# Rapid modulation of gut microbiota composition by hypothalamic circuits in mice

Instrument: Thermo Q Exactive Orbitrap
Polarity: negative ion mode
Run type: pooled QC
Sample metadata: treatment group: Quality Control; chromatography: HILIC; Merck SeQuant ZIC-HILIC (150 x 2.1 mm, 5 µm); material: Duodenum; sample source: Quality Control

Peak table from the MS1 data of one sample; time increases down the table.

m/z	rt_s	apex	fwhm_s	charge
121.0057	70	3.4e5	13	-
257.1760	70	3.2e5	20	-
185.0828	70	3.1e5	20	-
132.0501	70	1.2e5	20	-
156.0063	70	9.6e4	13	-
136.0529	70	8.7e4	16	-
137.0004	70	8.4e4	13	-
140.0114	70	7.0e4	23	-
100.0049	70	4.0e4	23	-
191.1085	70	3.0e4	13	-
271.2277	74	4.8e5	16	-
61.9864	74	4.3e5	13	-
281.0989	74	2.9e5	13	-
381.3375	74	2.4e5	10	-
171.0674	74	2.3e5	20	-
355.3220	74	2.2e5	10	-
118.0173	74	1.6e5	13	-
233.1551	74	1.4e5	13	-
109.0420	74	1.1e5	13	-
63.9925	74	8.1e4	20	-
129.0319	74	6.9e4	16	-
110.0009	74	6.8e4	236	-
69.0094	74	5.3e4	20	-
127.0161	74	4.4e4	20	-
218.9656	77	5.7e5	20	-
201.1139	77	5.2e5	13	-
134.0009	77	4.1e5	20	-
113.9900	77	3.9e5	20	-
140.9874	77	2.4e5	13	-
227.0931	77	2.1e5	13	-
220.9629	77	1.8e5	23	-
191.0104	77	1.5e5	23	-
436.2546	77	1.4e5	16	-
450.2344	77	1.3e5	17	-
79.9576	77	1.3e5	16	-
351.2179	77	9.4e4	10	-
110.9771	77	5.0e4	23	-
285.1706	80	5.6e5	16	-
287.0357	80	5.2e5	13	-
127.0415	80	4.9e5	23	-
137.0256	80	4.8e5	16	-
387.2387	80	2.7e5	13	-
159.0674	80	2.5e5	16	-
185.1191	80	2.5e5	13	-
127.0034	80	2.5e5	23	-
501.3213	80	2.1e5	13	1
371.2442	80	2.0e5	16	-
145.0882	80	2.0e5	10	-
348.1668	80	1.5e5	13	-
365.1974	80	1.2e5	36	-
215.0928	80	1.2e5	20	-
269.1396	80	1.1e5	16	-
125.0369	80	5.8e4	20	-
375.2754	83	6.9e5	13	-
144.9246	83	5.7e5	13	-
161.0830	83	4.6e5	10	-
125.0257	83	4.5e5	26	-
389.2546	83	4.2e5	13	-
283.1549	83	3.8e5	10	-
214.1091	83	2.5e5	23	-
100.9346	83	2.3e5	36	-
94.0054	83	1.6e5	16	-
115.9219	83	1.3e5	13	-
136.8928	83	1.1e5	23	-
135.0213	83	8.6e4	10	-
235.0649	87	7.5e5	16	-
195.0340	87	7.2e5	13	-
144.0677	87	6.6e5	20	-
293.1788	87	4.3e5	16	-
188.0936	87	3.3e5	13	-
161.0466	87	3.2e5	16	-
175.0985	87	3.0e5	13	-
156.0676	87	2.5e5	16	-
125.0013	87	1.2e5	16	-
279.0542	87	9.9e4	20	-
204.0671	90	5.4e5	16	-
349.2417	90	5.0e5	13	-
96.9611	90	4.2e5	10	-
142.0521	90	3.9e5	13	-
183.0053	90	3.6e5	20	-
87.0092	90	2.8e5	13	-
325.1839	90	2.7e5	20	-
116.9084	90	2.6e5	13	-
118.9054	90	1.9e5	20	-
391.1789	90	1.6e5	13	-
163.0412	90	1.5e5	16	-
91.9905	90	1.1e5	20	-
160.8981	90	7.6e4	43	-
120.9978	93	3.4e5	10	-
175.0620	93	3.1e5	16	-
393.1947	93	2.9e5	16	1
583.2944	93	2.5e5	13	-
344.1540	93	1.3e5	16	-
395.2079	93	1.3e5	20	-
171.0786	93	9.6e4	23	-
89.0297	97	3.4e5	26	-
353.0337	97	3.1e5	10	-
340.2244	97	3.0e5	16	-
87.0095	97	1.8e5	30	-
469.2808	97	1.7e5	16	-
399.2031	97	1.1e5	13	-
84.9912	97	1.1e5	26	-
383.2076	97	9.2e4	33	-
169.0629	97	6.3e4	16	-
189.9505	97	6.2e4	20	-
263.0406	100	7.6e5	10	-
188.9505	100	6.3e5	20	-
385.1868	100	5.5e5	10	-
204.9818	100	5.2e5	13	-
261.0071	100	4.8e5	10	-
401.2188	100	4.0e5	20	-
89.0028	100	3.4e5	20	-
236.0052	100	3.3e5	20	-
178.9782	100	1.5e5	102	-
423.2750	100	1.4e5	13	-
471.2421	100	1.3e5	13	-
411.2028	100	5.5e4	36	-
426.1955	103	4.6e5	13	1
137.0369	103	3.7e5	13	-
388.1799	103	2.3e5	13	-
174.0781	103	2.0e5	13	-
139.0082	103	1.3e5	13	-
300.0566	103	1.2e5	26	-
290.1064	103	1.1e5	36	-
174.0241	103	3.9e4	20	-
133.0518	106	4.8e5	20	-
187.0256	106	4.3e5	16	-
188.0936	106	4.0e5	13	-
379.2127	106	2.1e5	26	-
84.0096	106	1.8e5	13	-
243.9679	106	1.5e5	39	-
90.9808	106	1.4e5	157	-
492.2781	106	1.3e5	20	-
189.0777	106	1.1e5	33	-
230.1035	106	1.0e5	16	-
159.0309	110	4.9e5	20	-
71.0140	110	4.9e5	16	-
273.0375	110	3.9e5	16	-
374.1392	110	3.5e5	16	-
321.0824	110	9.5e4	30	-
152.0364	110	6.9e4	20	-
274.0388	113	7.5e5	13	-
462.2855	113	6.5e5	13	-
366.1017	113	4.6e5	13	-
480.2787	113	3.7e5	13	1
629.3346	113	3.2e5	13	-
80.9656	113	3.0e5	13	-
162.8402	113	2.2e5	20	-
416.2114	113	2.0e5	16	-
413.2182	113	2.0e5	30	-
160.8431	113	2.0e5	20	-
362.1642	113	1.8e5	26	-
374.1644	113	1.7e5	10	-
527.2674	113	1.7e5	16	-
213.0412	113	1.5e5	23	-
127.0413	113	1.4e5	23	-
418.2271	113	1.3e5	20	1
153.0204	113	1.3e5	16	-
113.0258	113	1.3e5	20	-
171.0310	113	1.1e5	20	-
399.0392	116	7.5e5	13	-
360.1488	116	4.3e5	13	-
180.8799	116	4.3e5	16	-
222.0121	116	4.0e5	13	-
317.0335	116	3.3e5	13	-
223.0096	116	3.3e5	13	-
151.0444	116	3.2e5	16	-
251.0594	116	2.1e5	16	-
425.1821	116	1.1e5	16	-
164.8372	116	7.8e4	13	-
88.9882	116	7.5e4	49	-
358.1693	116	5.9e4	33	-
151.9999	116	4.5e4	16	-
367.0870	119	4.3e5	23	-
401.2184	119	2.1e5	23	-
390.1596	119	1.1e5	20	-
595.2767	119	1.0e5	16	-
476.2477	119	9.3e4	16	-
387.1681	119	4.2e4	40	-
235.0649	123	4.1e5	20	-
60.2541	123	3.5e5	10	-
157.0152	123	2.9e5	13	-
366.9401	123	2.7e5	13	-
101.0255	123	2.6e5	26	-
291.0355	123	2.2e5	13	-
888.6805	123	2.1e5	10	-
427.2565	123	1.8e5	20	-
117.0570	123	1.7e5	49	-
378.1594	123	1.7e5	13	-
183.0051	123	1.4e5	40	-
383.1715	123	1.4e5	20	-
525.2524	123	1.2e5	13	-
73.9708	123	1.0e5	43	-
150.9927	123	9.5e4	23	-
127.0050	126	4.2e5	20	-
83.0142	126	4.0e5	13	-
478.3172	126	2.8e5	23	-
247.0759	126	2.2e5	13	-
368.9369	126	2.1e5	17	-
74.0249	126	1.7e5	20	-
